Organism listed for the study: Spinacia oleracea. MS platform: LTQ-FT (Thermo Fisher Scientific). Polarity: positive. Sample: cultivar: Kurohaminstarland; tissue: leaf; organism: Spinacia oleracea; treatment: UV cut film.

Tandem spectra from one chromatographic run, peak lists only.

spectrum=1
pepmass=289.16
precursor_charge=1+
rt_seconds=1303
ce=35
       M/Z      Abund
    252.99        100
    271.03         29
    235.07          9

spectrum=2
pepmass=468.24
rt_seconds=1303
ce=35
       M/Z      Abund
    289.06        100
    253.15         18
    235.17         13
    450.20         11
    451.03         10
    305.32          5
    445.29          5
    271.07          4
    385.21          4
    367.10          3
    422.07          3
    449.13          3
    217.04          3
    354.44          3

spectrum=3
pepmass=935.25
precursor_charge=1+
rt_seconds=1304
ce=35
       M/Z      Abund
    465.11        100
    332.99         46
    793.33         40
    720.80         39
    771.96         38
    916.82         37
    759.11         37
    882.51         32
    627.05         32
    766.62         32
    902.09         32
    375.12         30
    885.81         27
    318.22         26
    686.60         26
    353.27         24
    898.27         23
    421.03         23
    309.61         22
    879.64         22
    751.91         18
    796.12         18
    345.00         17
    303.15         16
    827.29         16
    891.04         14
    308.77         10
    788.50         10
    565.29          9
    884.32          9
    896.84          8
    271.60          7

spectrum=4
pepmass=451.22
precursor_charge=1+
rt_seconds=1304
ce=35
       M/Z      Abund
    371.10        100
    442.81         75
    432.84         75
    369.55         74
    273.34         57
    209.24         48
    251.17         47
    407.31         41
    415.10         38
    287.10         33
    295.67         32
    289.13         29
    376.90         29
    301.19         25
    365.59         24
    175.30         24
    288.27         24
    291.94         23
    389.19         23
    177.28         22
    201.41         21
    363.35         19
    274.27         18
    168.88         18
    336.97         18
    137.41         17
    229.20         17
    204.01         17
    183.24         16
    415.84         16
    434.48         16
    173.15         14
    248.17         12
    284.33         12
    171.30         12
    249.08         11

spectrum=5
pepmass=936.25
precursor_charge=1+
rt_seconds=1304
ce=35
       M/Z      Abund
    721.07        100
    910.91         85
    713.88         59
    903.77         30
    576.35         30
    648.14         29
    730.84         28
    726.28         26
    908.22         26
    882.23         23
    835.51         21
    464.26         18
    543.11         14
    660.07         14
    692.54         13
    612.42         12
    625.35          9

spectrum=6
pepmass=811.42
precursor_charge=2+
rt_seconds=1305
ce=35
       M/Z      Abund
    737.04        100
    680.06         91
    736.22         56
   1164.41         28
    666.51         19
   1165.48         18
    723.03         17
    665.76         15
    788.50         15
   1221.47         13
    793.23         13
    680.96         13
    722.41         13
   1222.49         11
    787.80         11
   1065.33         10
   1066.42          9
    793.98          6
   1166.53          6
    727.66          6
    728.30          6
    994.37          4
    995.37          4
    308.18          4
   1223.51          4
    780.19          3

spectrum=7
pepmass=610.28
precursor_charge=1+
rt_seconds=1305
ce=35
       M/Z      Abund
    448.21        100
    397.19         90
    398.18         23
    449.19         22
    577.22         21
    195.06         16
    365.17         12
    436.16         12
    368.14         11
    578.32          9
    236.11          9
    366.24          5
    224.09          3

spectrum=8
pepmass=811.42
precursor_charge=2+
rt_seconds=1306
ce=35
       M/Z      Abund
    680.10        100
    736.97         93
    736.22         58
    666.08         31
   1164.43         25
   1165.42         23
    788.13         22
   1222.42         15
    723.03         14
    680.91         13
   1065.39         13
   1221.44         12
    722.38         10
   1066.46         10
    667.05          8
    994.33          7
    788.96          6
    793.09          6
   1166.46          6
    727.59          6
    728.39          5
    308.27          5
    995.43          5
   1223.49          5
    793.96          4

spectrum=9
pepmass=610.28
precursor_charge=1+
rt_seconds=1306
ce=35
       M/Z      Abund
    397.26        100
    448.13         94
    577.27         21
    449.19         21
    398.35         20
    195.08         17
    365.25         12
    368.18         12
    436.09         11
    236.20          9
    578.22          8
    366.23          4
    174.17          4
    437.22          3
    224.21          3
    434.21          3

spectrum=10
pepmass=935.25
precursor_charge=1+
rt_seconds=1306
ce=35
       M/Z      Abund
    872.30        100
    309.18         75
    909.81         35
    843.21         35
    818.06         30
    485.03         28
    725.29         28
    803.18         24
    915.78         22
    399.20         21
    576.01         18
    426.19         16
    844.26         14
    686.47         12
    626.86         12
    375.18         12
    880.62         11
    821.93         10
    841.28          9
    772.32          8
    624.91          8
    736.22          7
    679.28          7
    680.03          7

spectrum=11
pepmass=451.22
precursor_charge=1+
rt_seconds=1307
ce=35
       M/Z      Abund
    433.24        100
    289.15         65
    435.54         57
    413.14         56
    371.03         39
    292.37         35
    356.54         34
    287.02         31
    288.21         30
    441.93         28
    434.14         26
    413.96         22
    353.33         19
    369.10         18
    394.05         17
    309.36         17
    386.98         16
    293.26         15
    257.23         15
    209.31         15
    310.72         14
    421.05         12
    237.09         11
    284.08         11
    422.88         10
    278.13          8
    331.34          7
    327.67          6
    442.55          6
    227.08          6
    426.26          6
    419.03          6
    267.07          6
    305.04          6
    177.31          5
    367.17          5

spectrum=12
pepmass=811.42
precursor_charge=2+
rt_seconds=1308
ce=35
       M/Z      Abund
    736.61        100
    680.09         67
   1164.46         20
    723.08         20
    737.45         20
    666.44         19
    788.07         18
    681.00         14
   1165.44         14
    665.78         10
   1065.32         10
   1221.49         10
   1222.46         10
    793.18         10
    722.30          8
    793.97          7
   1066.41          7
   1166.48          6
    727.58          6
    995.40          5
    788.94          4
    994.35          4
   1223.52          3

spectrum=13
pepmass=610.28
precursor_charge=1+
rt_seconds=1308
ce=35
       M/Z      Abund
    448.19        100
    397.18         94
    398.25         25
    577.20         23
    449.23         22
    195.13         17
    365.19         15
    436.13         13
    236.18         10
    368.21         10
    578.22          9
    366.20          4
    174.20          4
    224.23          3

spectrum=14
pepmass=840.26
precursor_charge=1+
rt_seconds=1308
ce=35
       M/Z      Abund
    592.03        100
    522.20         85
    677.05         51
    807.10         43
    684.17         40
    520.21         39
    652.15         25
    344.11         20
    645.06         19
    678.13         18
    523.22         15
    808.22         14
    700.18         13
    521.34          9
    685.29          8
    653.15          8
    492.14          6
    641.15          5
    490.15          5
    659.12          5
    789.09          4
    646.28          3
    668.04          3
    337.31          3
    821.09          3

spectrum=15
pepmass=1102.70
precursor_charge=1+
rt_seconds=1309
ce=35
       M/Z      Abund
    666.24        100
    665.28         92
   1084.49         56
   1044.39         39
    648.34         29
    486.33         26
    647.27         25
    485.30         22
    607.20         12
    608.26         12
    892.32         10
   1074.52          9
    893.18          9
    536.44          8
    487.28          7
    989.18          6
    339.10          5
    504.09          5
    835.23          5
    746.25          4
    971.47          4
    633.21          4
    391.03          4
    598.26          4
    514.18          4
    632.11          3
    638.40          3

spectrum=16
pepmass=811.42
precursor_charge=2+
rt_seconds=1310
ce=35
       M/Z      Abund
    736.96        100
    736.32         96
    680.46         77
    679.69         58
    666.06         41
   1164.44         31
    722.58         30
   1165.46         26
   1221.54         19
    787.86         17
    788.55         17
   1065.33         16
   1222.47         15
    727.84         15
    793.10         13
   1066.40          8
    994.36          8
    793.95          7
    723.52          7
   1166.44          7
    995.37          6
   1223.50          6
    308.22          5
    737.89          5
    666.91          4
    681.55          4
    780.42          4
    538.28          4
    456.20          3
    671.57          3

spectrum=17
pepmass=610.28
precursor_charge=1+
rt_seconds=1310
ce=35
       M/Z      Abund
    397.17        100
    448.20         97
    398.22         23
    449.21         22
    577.22         21
    195.10         14
    365.15         14
    436.21         12
    368.19         11
    236.13          9
    578.22          8
    366.17          5
    174.10          4
    592.19          4
    434.22          3

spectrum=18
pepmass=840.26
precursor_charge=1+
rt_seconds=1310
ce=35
       M/Z      Abund
    592.06        100
    522.18         34
    344.21         21
    677.01         21
    807.12         18
    684.14         14
    520.15         14
    652.12         11
    808.22          8
    521.44          8
    523.10          7
    645.09          7
    700.18          6
    678.18          5
    653.14          4
    685.21          3
    659.10          3

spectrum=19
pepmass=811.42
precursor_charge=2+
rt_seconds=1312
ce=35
       M/Z      Abund
    736.94        100
    736.23         89
    680.45         73
    679.77         53
    666.08         40
   1164.44         32
    788.04         27
   1165.43         25
    723.02         18
   1065.37         16
    722.32         16
   1221.41         15
   1222.42         14
    793.10         12
    727.68         10
   1066.42         10
   1166.43          8
    994.32          7
    794.04          7
    788.89          6
    308.29          5
    995.37          4
    666.98          4
   1223.47          4
    737.85          4
    728.53          4
   1067.52          3
    439.21          3
    538.34          3

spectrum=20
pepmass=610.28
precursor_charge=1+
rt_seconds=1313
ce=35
       M/Z      Abund
    448.18        100
    397.19         99
    398.19         25
    577.22         23
    449.27         22
    195.13         17
    365.22         15
    436.17         13
    368.16         11
    578.31          8
    236.11          8
    366.17          4
    434.15          4
    592.21          3
    224.11          3

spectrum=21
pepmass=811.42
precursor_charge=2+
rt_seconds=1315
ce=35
       M/Z      Abund
    736.67        100
    680.12         74
    666.07         27
    737.49         22
    722.69         20
    788.16         19
   1165.50         18
   1164.42         17
    681.00         13
   1222.53         12
    793.17          9
   1221.47          9
   1065.41          9
    728.01          9
   1066.42          8
    793.95          7
    666.97          6
   1223.53          5
   1166.47          5
    994.37          4
    723.49          4
    788.96          4
    995.48          4

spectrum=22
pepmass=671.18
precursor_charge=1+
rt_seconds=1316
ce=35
       M/Z      Abund
    347.08        100
    332.17          6
    509.01          5

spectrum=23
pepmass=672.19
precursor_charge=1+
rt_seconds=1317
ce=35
       M/Z      Abund
    348.10        100
    347.11         76
    332.17          8
    509.93          7
    333.15          7
    508.97          4
    492.21          3

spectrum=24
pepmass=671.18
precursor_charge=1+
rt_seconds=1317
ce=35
       M/Z      Abund
    347.05        100
    332.10          6
    508.93          4

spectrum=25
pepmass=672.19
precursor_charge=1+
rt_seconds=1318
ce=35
       M/Z      Abund
    347.08        100
    508.91          6
    332.08          5
    348.21          4

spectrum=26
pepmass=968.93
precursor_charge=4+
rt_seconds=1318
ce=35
       M/Z      Abund
   1236.99        100
    948.94         98
   1248.60         89
   1243.01         79
    936.42         70
    920.76         65
   1253.99         64
    932.54         63
   1211.95         63
   1247.70         60
    928.00         57
    917.25         56
   1228.18         55
   1205.52         55
   1189.08         53
    870.57         52
    910.99         51
    931.70         51
   1204.56         50
    941.08         49
   1193.66         49
   1199.83         48
    927.03         48
   1198.73         46
    946.86         46
    908.22         45
   1183.49         45
    933.96         43
   1203.70         43
    944.66         41
    925.40         41
   1254.87         41
   1116.02         40
   1191.27         40
   1231.00         39
   1230.23         39

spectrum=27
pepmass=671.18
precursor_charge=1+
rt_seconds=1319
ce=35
       M/Z      Abund
    347.08        100
    332.09          7
    508.88          4

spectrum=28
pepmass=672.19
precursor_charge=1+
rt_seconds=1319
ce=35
       M/Z      Abund
    347.08        100
    508.91          7
    332.15          5

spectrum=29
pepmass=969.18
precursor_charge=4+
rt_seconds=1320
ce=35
       M/Z      Abund
   1242.52        100
   1243.49         97
   1247.68         80
    948.63         78
   1177.96         75
    949.29         73
   1236.50         70
   1253.10         69
   1116.02         65
    903.79         58
    908.31         57
   1139.31         55
   1167.78         54
    953.36         53
    923.68         52
    928.38         51
   1237.15         51
   1210.21         50
   1253.98         44
    945.16         44
   1183.50         41
   1224.93         39
   1227.82         37
   1248.57         36
   1240.65         35
    939.42         35
   1169.52         33
   1061.06         33
   1190.84         33
   1231.28         32
   1192.02         31
   1221.70         31
    933.67         31
    936.08         31
   1234.64         31
   1158.62         31

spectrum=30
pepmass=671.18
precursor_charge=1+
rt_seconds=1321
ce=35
       M/Z      Abund
    347.10        100
    332.13          6
    508.90          4

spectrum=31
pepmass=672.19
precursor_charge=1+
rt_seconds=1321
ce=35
       M/Z      Abund
    347.07        100
    348.05         90
    495.24         20
    496.31         11
    332.17          7
    333.19          7
    509.91          6
    451.11          3
    508.89          3

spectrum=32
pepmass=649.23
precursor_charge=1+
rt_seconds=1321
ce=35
       M/Z      Abund
    349.95        100
    347.12         92
    631.04         87
    586.27         75
    366.98         68
    615.56         68
    225.27         56
    433.90         51
    207.27         38
    310.32         30
    561.40         30
    383.70         19

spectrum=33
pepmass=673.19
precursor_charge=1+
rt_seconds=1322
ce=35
       M/Z      Abund
    349.20        100
    347.10         87
    348.17         78
    497.16         21
    496.21         15
    632.42          8
    332.26          7
    510.95          7
    495.06          6
    333.14          5
    334.09          4
    639.14          3

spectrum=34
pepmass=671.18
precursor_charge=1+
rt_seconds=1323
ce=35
       M/Z      Abund
    347.04        100
    495.19         10
    332.11          5
    508.82          4

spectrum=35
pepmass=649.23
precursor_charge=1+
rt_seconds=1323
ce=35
       M/Z      Abund
    413.20        100
    368.82         76
    473.12         75
    261.25         65
    595.03         39
    631.32         34
    287.45         32
    331.20         32
    443.23         32
    207.07         22

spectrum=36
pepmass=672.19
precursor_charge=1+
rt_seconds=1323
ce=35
       M/Z      Abund
    496.20        100
    495.24         35
    452.19         24
    348.11         22
    347.09         16
    451.20          8
    628.13          6
    508.88          4
    289.16          4
    466.17          4

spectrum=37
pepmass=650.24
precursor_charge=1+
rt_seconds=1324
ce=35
       M/Z      Abund
    630.52        100
    474.06         83
    633.90         44
    614.27         36
    606.12         36
    490.30         32
    527.28         26
    583.20         24
    623.20         22
    370.52         20
    632.12         20
    521.20         19
    486.53         18
    225.97         18
    538.18         16
    628.90         15
    351.60         15
    452.97         14
    520.37         13
    540.88         12
    627.19         11
    393.81          9
    618.14          9
    559.45          8
    307.17          7

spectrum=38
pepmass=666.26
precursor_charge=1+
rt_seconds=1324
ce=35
       M/Z      Abund
    538.07        100
    578.82         51
    536.31         43
    597.36         40
    417.47         38
    312.51         35
    384.42         33
    544.31         30
    340.16         26
    613.29         26
    210.49         24
    327.85         20
    516.53         20
    308.10         15
    647.60         15
    619.48         15
    438.04         14
    608.42         13
    275.95         12
    467.37         12
    280.26         10

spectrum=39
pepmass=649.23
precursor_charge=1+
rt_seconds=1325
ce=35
       M/Z      Abund
    207.05        100
    348.89         36
    604.05         29
    605.13         27
    631.70         23
    520.21         20
    634.83         15
    395.11         11

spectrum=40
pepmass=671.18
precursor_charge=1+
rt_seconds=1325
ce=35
       M/Z      Abund
    495.21        100
    347.17         27
    451.25         16
    289.16          3
